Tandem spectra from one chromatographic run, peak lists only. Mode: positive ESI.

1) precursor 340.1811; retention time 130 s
MZ|Intensity
110.0718|100.0
155.0932|36.0
266.1255|27.9
323.1458|27.0
305.1360|25.4
249.0986|21.5
288.1095|19.4
130.0497|13.0
260.1143|11.4
147.0772|10.1

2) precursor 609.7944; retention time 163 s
MZ|Intensity
215.1412|100.0
244.1669|27.6
217.1343|16.6
216.1439|15.2
277.0871|10.7
196.0620|10.2
488.2902|9.0
167.0822|7.6
169.1340|7.2
213.0894|6.6

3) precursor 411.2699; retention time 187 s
MZ|Intensity
153.1060|100.0
215.1442|78.2
169.1374|49.8
197.1325|49.6
298.1834|40.6
181.1015|29.9
201.1280|20.0
183.1533|11.4
110.0738|11.0
154.1099|11.0

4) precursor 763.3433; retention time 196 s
MZ|Intensity
763.3426|100.0
244.1684|83.9
699.3430|55.3
229.1575|36.6
345.1161|36.2
373.1097|33.2
492.1852|22.7
276.0560|22.4
314.1745|22.2
700.3483|19.6

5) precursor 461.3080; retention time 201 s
MZ|Intensity
263.1507|100.0
360.2076|59.3
110.0760|27.9
229.1653|24.6
223.1657|24.2
264.1533|22.7
169.1411|22.3
361.2114|19.2
197.1380|16.7
126.0608|10.0

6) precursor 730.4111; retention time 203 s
MZ|Intensity
514.3105|100.0
284.1372|93.6
316.1648|58.3
245.1268|53.0
397.2255|44.1
515.3129|32.3
217.1431|23.6
155.0887|21.4
369.2297|19.4
560.2952|16.8

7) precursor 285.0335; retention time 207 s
MZ|Intensity
108.0492|100.0
92.0540|58.5
156.0180|53.5
110.0763|28.2
130.0225|16.3
178.1411|11.9
223.1645|10.5
109.0514|7.9
116.0753|7.6
120.0850|7.6

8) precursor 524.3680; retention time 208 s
MZ|Intensity
169.1418|100.0
197.1378|75.4
213.1693|27.4
185.1733|23.1
310.2253|18.2
312.2058|18.0
116.0764|15.2
215.1490|11.2
170.1441|10.9
229.1651|10.2

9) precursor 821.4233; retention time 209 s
MZ|Intensity
527.3061|100.0
528.3086|22.2
821.4215|19.8
323.1845|16.4
428.2315|14.0
430.2486|11.2
267.1269|10.6
226.1290|8.3
392.1824|7.7
529.3101|6.5

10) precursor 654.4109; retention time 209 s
MZ|Intensity
427.2733|100.0
326.2203|47.2
183.1580|38.2
211.1535|34.0
229.1655|30.5
244.1406|28.7
428.2759|20.8
330.2160|19.8
226.1289|16.7
652.4294|15.5

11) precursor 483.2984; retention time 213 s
MZ|Intensity
215.1444|100.0
183.1533|33.3
211.1491|24.3
308.2029|15.9
216.1463|12.4
294.1879|11.5
391.2422|10.6
409.2524|9.9
230.1183|9.2
86.0983|9.1

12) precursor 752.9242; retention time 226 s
MZ|Intensity
215.1402|100.0
229.1555|48.0
340.1628|43.4
453.2472|31.8
226.1196|28.6
653.3642|22.2
326.2082|17.8
638.3535|17.2
344.1820|16.8
216.1421|14.0

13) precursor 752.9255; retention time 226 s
MZ|Intensity
215.1404|100.0
340.1624|52.6
453.2466|33.9
229.1554|32.2
653.3639|25.2
226.1197|25.1
638.3530|20.2
326.2079|15.7
316.1873|13.1
216.1422|12.5

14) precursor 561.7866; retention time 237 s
MZ|Intensity
136.0766|100.0
217.1342|41.6
235.1453|38.5
230.1158|14.9
263.1410|13.4
245.1293|12.0
527.3015|11.4
120.0822|10.4
183.1506|10.1
229.1551|9.9

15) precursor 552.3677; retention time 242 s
MZ|Intensity
229.1516|100.0
211.1418|51.9
183.1472|40.6
230.1540|12.2
230.1099|11.4
324.2235|9.7
552.3676|9.7
136.0748|8.5
337.2181|7.8
231.0966|7.8

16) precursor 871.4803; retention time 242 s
MZ|Intensity
344.1763|100.0
588.2927|75.5
217.1306|37.5
871.4783|35.7
229.1516|33.3
589.2973|32.3
244.1252|30.5
215.1370|28.3
360.1845|23.9
245.1223|23.4

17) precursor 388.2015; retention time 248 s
MZ|Intensity
171.1496|100.0
297.1443|63.0
368.6725|60.3
318.1154|55.7
300.1013|53.3
183.0924|45.0
386.1798|43.0
177.1040|42.4
384.6705|42.1
311.1428|41.7

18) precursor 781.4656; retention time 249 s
MZ|Intensity
229.1568|100.0
230.1159|96.6
245.1166|68.8
244.1316|61.0
215.1436|54.9
217.1249|53.9
120.0814|51.5
211.1424|41.7
197.1266|40.3
200.1408|37.6

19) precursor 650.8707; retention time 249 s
MZ|Intensity
230.1208|100.0
201.1303|38.4
337.2327|30.3
173.1342|29.2
183.1551|27.8
213.0939|23.7
300.1998|22.2
155.0865|19.1
365.2290|17.3
217.1398|16.8

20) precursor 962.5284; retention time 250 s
MZ|Intensity
548.2885|100.0
792.4163|85.1
962.5305|82.3
326.1809|76.6
227.1100|67.2
740.4194|46.8
793.4208|43.8
549.2897|42.4
471.2364|34.8
217.1400|34.6

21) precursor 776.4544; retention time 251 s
MZ|Intensity
245.1228|100.0
583.3453|30.4
230.1221|20.3
725.4447|17.8
296.2080|16.9
197.1358|16.3
246.1262|14.3
455.2827|13.2
331.1732|10.4
342.1935|10.1

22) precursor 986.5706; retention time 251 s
MZ|Intensity
480.2998|100.0
986.5720|54.0
365.2323|47.8
724.4302|30.4
337.2357|26.4
481.3013|26.1
383.2419|21.4
627.3742|15.6
725.4363|13.5
245.1373|11.3

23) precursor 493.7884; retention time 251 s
MZ|Intensity
136.0816|100.0
116.0751|85.2
217.1423|81.0
155.0878|73.7
245.1385|59.3
183.1565|41.7
235.1522|38.4
229.1632|34.6
337.2349|30.3
252.1430|29.5

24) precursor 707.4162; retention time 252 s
MZ|Intensity
186.1321|100.0
507.2766|87.6
229.1636|78.8
183.1561|75.9
141.1066|57.2
213.1309|53.8
360.2037|53.2
284.1337|49.3
600.8541|46.9
326.2184|46.3

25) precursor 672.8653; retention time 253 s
MZ|Intensity
473.2746|100.0
197.1288|96.3
298.1765|91.4
245.1171|81.2
199.1088|74.2
397.2465|66.7
169.1358|64.5
171.1139|49.3
360.1923|48.5
296.1967|43.8

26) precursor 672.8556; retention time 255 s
MZ|Intensity
229.1514|100.0
244.1263|92.9
473.2694|74.8
211.1418|73.7
183.1475|65.3
197.1280|53.8
215.1369|53.8
245.1225|51.4
199.1065|49.9
155.0818|49.4

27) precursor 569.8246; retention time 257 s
MZ|Intensity
245.1153|100.0
342.1796|86.2
227.0999|82.0
455.2613|73.0
217.1307|68.3
120.0799|60.0
229.1513|56.3
358.2007|55.5
199.1063|55.3
213.1584|47.7

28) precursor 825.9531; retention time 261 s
MZ|Intensity
344.1779|100.0
227.1008|47.1
583.3195|42.7
230.1111|36.3
296.1936|31.7
725.4137|29.6
199.1062|23.9
331.1573|23.7
197.1269|22.2
584.3212|17.7

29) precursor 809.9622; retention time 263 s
MZ|Intensity
360.1907|100.0
263.1376|51.5
361.1926|25.3
200.1386|8.7
264.1413|7.5
197.1284|6.2
308.1941|6.0
638.3452|5.7
639.3513|5.3
215.1403|4.3

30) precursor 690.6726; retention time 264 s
MZ|Intensity
428.2107|100.0
226.1165|49.4
331.1604|42.3
269.1036|40.7
120.0795|38.8
397.1619|33.5
323.1670|29.3
195.1124|28.8
363.1750|24.7
278.1475|23.3

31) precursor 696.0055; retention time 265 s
MZ|Intensity
428.2106|100.0
331.1606|61.1
245.1139|54.6
226.1180|51.7
195.1115|46.7
120.0799|45.3
395.2261|39.2
323.1664|38.6
278.1489|37.1
429.2115|35.0

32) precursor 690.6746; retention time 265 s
MZ|Intensity
428.2125|100.0
331.1595|68.9
226.1174|57.9
120.0798|47.3
323.1693|36.6
269.1064|35.7
429.2141|32.5
278.1505|31.7
169.1335|29.8
195.1119|29.2

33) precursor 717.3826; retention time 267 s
MZ|Intensity
245.1119|100.0
409.2043|54.8
169.1322|45.7
583.3181|34.3
381.2098|31.1
310.1364|28.6
508.2719|28.1
455.2599|22.3
342.1777|18.0
120.0789|17.6

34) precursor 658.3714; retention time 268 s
MZ|Intensity
245.1127|100.0
197.1268|47.3
583.3185|44.6
455.2638|38.6
183.1475|34.6
342.1770|33.4
169.1330|31.6
296.1935|29.4
217.1315|29.2
227.1008|28.4

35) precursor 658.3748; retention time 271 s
MZ|Intensity
245.1139|100.0
341.1790|35.4
244.1269|34.0
583.3209|32.1
229.1539|31.7
120.0800|29.7
195.1120|26.8
217.1323|23.2
584.3211|22.6
183.1508|20.4

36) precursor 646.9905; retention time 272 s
MZ|Intensity
331.1584|100.0
428.2096|100.0
266.1228|83.6
120.0797|60.8
155.0904|59.7
226.1167|58.8
278.1482|53.4
110.0702|52.2
195.1118|49.9
296.1589|48.5

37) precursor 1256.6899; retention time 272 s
MZ|Intensity
245.1105|100.0
827.4227|79.1
583.3179|44.9
828.4244|37.7
653.3546|29.2
584.3195|22.0
1032.5946|16.6
226.1124|14.6
246.1166|14.5
829.4321|14.3

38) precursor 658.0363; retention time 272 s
MZ|Intensity
245.1113|100.0
244.1299|68.6
341.1797|47.4
583.3192|45.0
427.2671|30.3
342.1780|29.6
120.0808|26.2
229.1519|25.1
217.1306|23.7
455.2616|21.4

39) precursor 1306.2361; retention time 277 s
MZ|Intensity
344.1817|100.0
926.4965|78.2
927.4991|40.6
653.3596|35.4
583.3250|34.8
227.1021|26.2
472.2371|21.8
345.1848|21.3
654.3611|15.6
1032.6055|15.5

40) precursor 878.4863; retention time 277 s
MZ|Intensity
344.1807|100.0
340.1609|47.8
227.1021|44.8
296.1945|33.6
583.3210|33.6
453.2436|33.0
653.3588|31.5
638.3516|26.5
173.1288|26.4
199.1071|24.3

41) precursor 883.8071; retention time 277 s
MZ|Intensity
344.1806|100.0
340.1599|67.6
226.1181|63.3
173.1286|45.7
345.1797|35.9
453.2426|28.7
425.2514|27.1
341.1653|21.4
229.1509|20.9
229.1165|20.8

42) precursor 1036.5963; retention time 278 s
MZ|Intensity
344.1811|100.0
227.1024|39.7
926.4932|32.2
583.3234|31.5
345.1872|23.8
428.2140|19.7
927.4933|16.8
455.2640|14.2
472.2426|12.9
195.1141|10.4

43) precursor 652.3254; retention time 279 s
MZ|Intensity
428.2145|100.0
120.0799|69.9
296.1578|59.5
405.7292|55.4
195.1144|54.4
331.1622|50.3
266.1247|49.5
363.1751|46.9
155.0923|46.2
244.1283|42.9

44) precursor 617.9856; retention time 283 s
MZ|Intensity
244.1282|100.0
341.1821|54.4
266.1249|44.6
110.0723|36.6
278.1501|35.4
120.0808|27.3
147.0774|24.7
229.1555|24.6
363.1790|24.3
296.1603|22.9

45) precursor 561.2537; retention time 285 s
MZ|Intensity
561.2556|100.0
441.2122|92.3
525.2539|88.7
110.0716|67.5
525.7621|57.8
229.1534|56.9
441.7161|49.9
244.1236|48.7
259.1400|46.3
430.1859|45.8

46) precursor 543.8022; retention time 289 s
MZ|Intensity
229.1540|100.0
116.0708|85.2
155.0806|58.3
110.0730|44.6
217.1332|44.4
505.2611|35.4
183.1505|33.3
129.1026|31.5
166.0575|30.0
541.2803|28.4

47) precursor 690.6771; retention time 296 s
MZ|Intensity
428.2140|100.0
269.1071|49.3
331.1618|42.5
278.1494|30.2
429.2159|28.9
195.1116|28.7
120.0804|27.0
323.1714|21.9
380.6732|20.8
395.2271|20.8

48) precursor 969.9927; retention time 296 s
MZ|Intensity
428.2148|100.0
331.1642|32.4
266.1245|30.1
157.1367|28.6
969.9885|22.4
575.2822|21.9
230.1130|21.5
226.1180|20.0
120.0810|19.5
101.0741|18.9

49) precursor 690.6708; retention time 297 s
MZ|Intensity
428.2095|100.0
331.1562|56.7
269.1046|44.2
226.1170|43.1
323.1668|37.5
235.1169|34.8
380.1696|34.3
429.2108|31.1
120.0795|30.6
278.1485|29.2

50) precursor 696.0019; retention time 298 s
MZ|Intensity
428.2097|100.0
331.1589|46.4
323.1684|38.2
493.2348|37.1
195.1113|34.0
120.0797|33.2
278.1488|29.4
217.0811|26.3
226.1171|25.5
363.1779|25.0

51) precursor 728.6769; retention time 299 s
MZ|Intensity
527.2670|100.0
120.0777|59.2
226.1115|43.0
323.1633|42.4
341.1701|37.6
205.1116|34.9
684.3246|33.0
413.1518|31.9
199.1016|31.7
430.2224|31.7

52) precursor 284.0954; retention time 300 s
MZ|Intensity
167.0556|100.0
185.0662|87.8
213.0596|23.8
238.0899|21.8
140.0452|15.7
168.0580|15.2
195.0494|11.7
214.0655|7.7
186.0679|7.2
110.0669|5.7

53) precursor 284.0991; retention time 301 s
MZ|Intensity
167.0580|100.0
185.0677|84.2
213.0629|17.9
238.0943|17.3
140.0473|17.2
186.0725|16.3
195.0517|14.0
168.0596|10.2
214.0650|7.9
110.0698|7.5

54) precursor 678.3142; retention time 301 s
MZ|Intensity
325.1246|100.0
353.1197|91.8
183.1473|73.0
211.1397|48.5
326.1284|25.9
363.1754|20.5
266.1223|18.7
326.2030|17.6
616.8268|17.4
116.0695|17.3

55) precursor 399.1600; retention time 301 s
MZ|Intensity
266.1261|100.0
185.0698|44.7
167.0583|23.7
248.1144|22.9
213.0653|22.1
195.0517|21.8
267.1294|20.7
110.0698|18.7
84.0828|16.0
186.0753|15.6

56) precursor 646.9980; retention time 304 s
MZ|Intensity
428.2145|100.0
363.1791|63.8
226.1197|57.1
120.0810|50.4
266.1255|49.1
235.1191|48.4
331.1617|48.1
278.1495|45.8
195.1122|44.7
296.1601|36.5

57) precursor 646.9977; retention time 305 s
MZ|Intensity
428.2137|100.0
226.1194|62.7
120.0811|55.9
331.1609|54.0
266.1248|46.4
419.7177|35.9
110.0714|35.2
235.1197|33.6
155.0943|32.6
195.1140|31.2

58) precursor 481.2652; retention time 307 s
MZ|Intensity
481.2626|100.0
110.0720|26.0
129.1046|22.9
217.1283|21.3
172.0968|21.1
244.1398|16.7
336.1624|16.7
84.0788|16.4
167.0691|16.0
223.1530|15.4

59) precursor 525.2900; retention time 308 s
MZ|Intensity
525.2891|100.0
110.0702|12.5
120.0801|11.7
215.1345|11.7
172.1020|10.4
270.1388|9.6
141.1069|8.5
297.1343|8.3
410.2239|8.2
129.1026|8.1

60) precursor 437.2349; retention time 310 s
MZ|Intensity
437.2370|100.0
280.1451|33.5
197.1282|23.8
129.1044|20.7
217.1329|20.3
110.0707|18.5
155.0952|17.4
167.0807|16.7
158.0824|16.4
176.0880|15.8

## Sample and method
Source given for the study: environmental samples
MS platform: maXis
Preparation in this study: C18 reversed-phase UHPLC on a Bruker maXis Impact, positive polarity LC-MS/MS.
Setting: cave
Material: bacterial isolate
Title: Cave Bacteria Metabolic Profiling
